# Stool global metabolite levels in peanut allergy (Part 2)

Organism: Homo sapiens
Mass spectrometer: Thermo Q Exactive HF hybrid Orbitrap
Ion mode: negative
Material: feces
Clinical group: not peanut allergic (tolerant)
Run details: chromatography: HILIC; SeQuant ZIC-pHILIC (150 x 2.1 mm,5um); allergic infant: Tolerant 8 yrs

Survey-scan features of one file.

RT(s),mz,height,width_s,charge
216,286.1656,8.3e4,14,-
216,117.0482,8.2e4,10,-
216,256.1554,8.2e4,7,-
216,251.1285,7.7e4,13,-
218,202.0286,1.8e5,16,-
218,173.1007,1.6e5,18,-
218,250.1083,1.5e5,32,-
218,485.2221,1.3e5,11,-
218,467.3369,1.2e5,14,-
218,391.2080,1.1e5,5,-
218,169.0983,9.7e4,14,-
218,233.0570,7.7e4,7,-
218,182.0816,7.4e4,9,-
218,254.0718,5.2e4,5,-
220,482.2875,1.1e5,12,-
220,150.0966,1.0e5,14,-
220,293.1506,9.3e4,42,-
220,229.1191,8.5e4,49,-
220,164.0346,8.3e4,9,-
220,133.0749,8.2e4,27,-
220,114.9354,6.9e4,12,-
221,130.0866,1.2e5,29,-
221,236.1157,9.6e4,6,-
221,254.1528,5.0e4,8,-
221,142.0868,4.4e4,16,-
223,165.0930,1.4e5,24,-
223,193.0506,7.3e4,9,-
223,243.1351,6.4e4,29,-
223,123.9012,6.0e4,13,-
223,96.9688,6.0e4,8,-
225,112.9637,1.6e5,10,-
225,164.1128,1.3e5,9,-
225,144.0128,1.1e5,13,-
225,116.0708,8.0e4,27,-
225,322.1487,7.3e4,27,-
225,167.0343,4.8e4,9,-
225,85.0647,4.6e4,25,-
226,131.0982,2.9e5,7,-
226,158.0814,8.8e4,11,-
226,91.0389,5.7e4,41,-
